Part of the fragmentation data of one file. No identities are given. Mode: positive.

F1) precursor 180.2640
119.0362   999
92.0250   116
162.1869   34
153.0778   22
67.0292   21

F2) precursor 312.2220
180.0941   999
163.0660   170
180.2038   62
153.0777   53

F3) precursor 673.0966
461.1785   999
366.0493   960
234.0073   348
545.1270   58
525.0573   56
383.0515   54
335.0298   32
673.0949   30
497.0788   27

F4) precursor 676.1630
366.0493   999
234.0073   362
293.0198   74
545.1270   60
525.0573   59
383.0515   56
335.0298   33
673.0949   31
497.0788   28
543.0666   24
674.1598   23

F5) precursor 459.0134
403.0228   999
319.0380   389

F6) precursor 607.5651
475.1955   999
457.1834   258
268.0840   37
441.0099   30
422.1494   30

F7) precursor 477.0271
403.0228   999
459.0136   718
319.0380   389

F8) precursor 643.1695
303.0055   999
396.1683   874
345.1303   562
402.1772   361
538.2770   274
423.0433   241
499.0861   235
289.9961   209
631.0829   140

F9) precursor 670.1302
303.0055   999
345.1303   562
481.0297   288
423.0433   241
499.0861   235
289.9961   209
631.0829   140

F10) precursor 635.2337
635.2330   999
591.2400   91
423.0004   26
437.1645   15
231.1702   5

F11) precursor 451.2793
140.0730   999
124.0414   810
184.0632   396
248.0927   329
266.1042   243
167.0353   196
220.0981   196
109.0292   167
423.1781   94
192.1034   83
81.0346   50
223.0981   35
451.2789   24
140.1721   23

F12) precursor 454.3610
451.1775   999
140.0730   473
124.0414   384
184.0632   187
248.0927   156
266.1042   115
167.0353   93
220.0981   93
109.0292   79
192.1034   39
451.4087   27
81.0346   24

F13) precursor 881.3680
740.1967   999
696.2080   462

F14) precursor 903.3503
419.1792   999
463.1695   996

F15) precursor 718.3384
718.3377   999
626.1403   699
593.2222   618
583.1356   56
288.1097   53
546.2508   38
700.3259   25

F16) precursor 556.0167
302.0084   999

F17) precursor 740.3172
718.3377   999
626.1403   699
593.2222   618
583.1356   56
288.1097   53
546.2508   38
740.3163   37
726.1922   31
609.0770   26

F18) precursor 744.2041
300.0168   999
718.3377   241
545.1063   185
626.1403   169
593.2222   149
400.0203   101
645.1589   64
608.1219   56
397.1972   49
441.0111   44
306.0062   37
586.0955   36
303.0022   31
250.0018   30
544.0992   30
442.1894   26
251.9822   21

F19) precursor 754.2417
718.3377   999
545.1063   766
626.1403   699
593.2222   618
645.1589   267
608.1219   231
306.0062   155
303.0022   127
544.0992   123
522.0934   75
583.1356   56
288.1097   53
546.2508   38
740.3163   37
726.1922   31
700.3259   25

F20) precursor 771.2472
718.3377   999
545.1063   766
626.1403   699
593.2222   618
608.1219   231
441.0111   184
306.0062   155
583.1356   56
288.1097   53
546.2508   38
740.3163   37
726.1922   31
700.3259   25

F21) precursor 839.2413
442.1894   999
419.1792   741
463.1695   739
740.1967   639
793.3855   478
696.2080   295

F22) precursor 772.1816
768.5356   999
409.0210   793
377.9820   261
569.0368   171
359.1814   143
391.0092   140
377.0829   115
746.1847   100
362.0067   92
345.0049   74
628.1210   53
730.1199   49
572.0554   41
330.9900   39
703.1443   30
379.9956   28
555.0762   27
395.9920   23

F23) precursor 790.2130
768.5356   999
409.0210   793
391.0092   140
746.1847   100
362.0067   92
628.1210   53
330.9900   39
379.9956   28
555.0762   27

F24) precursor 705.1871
689.2153   999
705.1859   389

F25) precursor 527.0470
421.9929   999
404.9896   686
361.9712   626
345.9756   466

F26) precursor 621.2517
163.0400   999
609.2520   393
585.3744   346

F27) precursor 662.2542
585.3744   999
621.2521   191
284.1857   35
662.2535   26

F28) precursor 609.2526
609.2520   999
445.1820   99
493.2033   30

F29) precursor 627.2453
609.2520   999
585.3744   879
577.2056   108
627.2439   73
462.1400   30
493.2033   30
441.1855   29
400.0682   27

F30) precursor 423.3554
136.0635   999
200.0938   803
362.1615   678
379.1875   530
397.1982   295
297.1446   186
410.1763   138
198.1126   134
312.1907   87
354.1909   85
360.9106   47
328.9732   45
298.0362   40
330.0102   23

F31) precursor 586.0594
421.9929   999
404.9896   686
361.9712   626
345.9756   466

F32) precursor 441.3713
200.0938   999
362.1615   843
198.1126   166
360.9106   58
328.9732   55
298.0362   49
422.1473   24

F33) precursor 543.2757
536.2253   999
507.2185   172
398.0872   75
517.9277   73
401.0197   66
486.9402   60

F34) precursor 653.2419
635.2421   999
591.2411   958
459.1986   865
619.2404   132
561.2424   50

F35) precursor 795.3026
768.5358   999

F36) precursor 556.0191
346.9819   999
247.0800   151

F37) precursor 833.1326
567.0965   999
613.0824   280

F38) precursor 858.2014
567.0965   999
532.1367   422
550.1451   325
613.0824   280

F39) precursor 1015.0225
720.9232   999
704.9283   523
707.9441   78
724.9459   58
1012.9863   38
718.9277   26

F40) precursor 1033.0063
720.9232   999
1033.0055   545
704.9283   523
1030.9929   426
1029.9841   112
1014.9968   105
1028.9792   102
707.9441   78
724.9459   58
1012.9863   38
718.9277   26

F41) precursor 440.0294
328.9736   999

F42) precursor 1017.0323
720.9232   999
704.9283   523
1014.9968   105
707.9441   78
724.9459   58
1012.9863   38
718.9277   26
453.1725   23

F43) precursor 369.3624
316.9750   999
298.9643   536
326.9591   406
270.9698   355
342.9598   303
232.9846   300
204.9591   236
214.9789   151
176.9640   104
206.9732   76
218.9719   73
362.9763   70
226.9779   58
235.0971   43
216.9891   38
356.1132   34
148.9691   34
300.9755   33
302.9608   30
188.9641   26
275.0960   26
275.9356   25

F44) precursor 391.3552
250.1100   999
260.9839   772
316.9750   702
232.9547   482
332.9701   454
288.9800   447
333.1457   385
298.9643   377
360.9655   349
293.1149   339
326.9591   285
314.9607   282
220.9544   255
230.9727   255
385.9967   253
270.9698   249
258.9710   226
342.9598   213
192.9590   212
232.9846   211
242.9745   196
272.9844   193

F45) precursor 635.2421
475.1938   999
635.2421   377
560.0848   162
607.0178   101
328.9807   61
579.0214   45
623.0139   42
551.0154   27
589.2260   26
275.0549   23
605.0478   22

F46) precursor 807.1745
731.1253   999
713.1099   585
727.3883   378
646.1578   169
405.0609   113
351.1429   68
780.2988   26

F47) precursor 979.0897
720.9232   999
704.9283   523
707.9441   78
718.9277   26

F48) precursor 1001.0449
720.9232   999
704.9283   523
707.9441   78
724.9459   58
718.9277   26

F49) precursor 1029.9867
720.9232   999
704.9283   523
1029.9841   112
1014.9968   105
707.9441   78
724.9459   58
1012.9863   38
718.9277   26

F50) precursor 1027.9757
720.9232   999
704.9283   523
1014.9968   105
707.9441   78
1012.9863   38

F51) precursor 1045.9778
720.9232   999
1033.0055   545
704.9283   523
1030.9929   426
1029.9841   112
1014.9968   105
1028.9792   102
707.9441   78
724.9459   58
1012.9863   38

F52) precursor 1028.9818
720.9232   999
704.9283   523
1014.9968   105
1028.9792   102
707.9441   78
724.9459   58
1012.9863   38
718.9277   26

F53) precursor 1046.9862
720.9232   999
1033.0055   545
704.9283   523
1030.9929   426
1029.9841   112
1014.9968   105
1028.9792   102
707.9441   78
724.9459   58
1012.9863   38
718.9277   26

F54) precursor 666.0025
475.1938   999
649.2482   389
589.2260   26
665.9942   26
275.0549   23
638.1888   22
605.0478   22

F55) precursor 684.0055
475.1938   999
649.2482   389
653.0228   222
607.0178   101
579.0214   45
623.0139   42
668.0091   27
551.0154   27
589.2260   26
665.9942   26
275.0549   23
638.1888   22
605.0478   22

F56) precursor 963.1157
720.9232   999
704.9283   523
707.9441   78
718.9277   26

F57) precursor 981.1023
707.9441   999
718.9277   332
637.0411   209
655.0555   138
673.0458   130
653.0298   126
671.0333   91
623.0593   78
635.0207   47
378.9878   31
589.0642   23

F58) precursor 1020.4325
538.1732   999
1005.4245   176
523.1875   100
521.1693   80
465.1860   70
716.1119   68
536.1762   47
1020.4322   30
1018.4311   30
1013.4290   27

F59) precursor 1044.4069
1022.4281   999
762.1095   107
465.1860   94
716.1119   92
536.1762   64
1020.4322   41
1018.4311   41
1013.4290   36
625.2437   24

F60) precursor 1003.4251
538.1732   999
523.1875   100
485.2596   99
521.1693   80
716.1119   68
536.1762   47
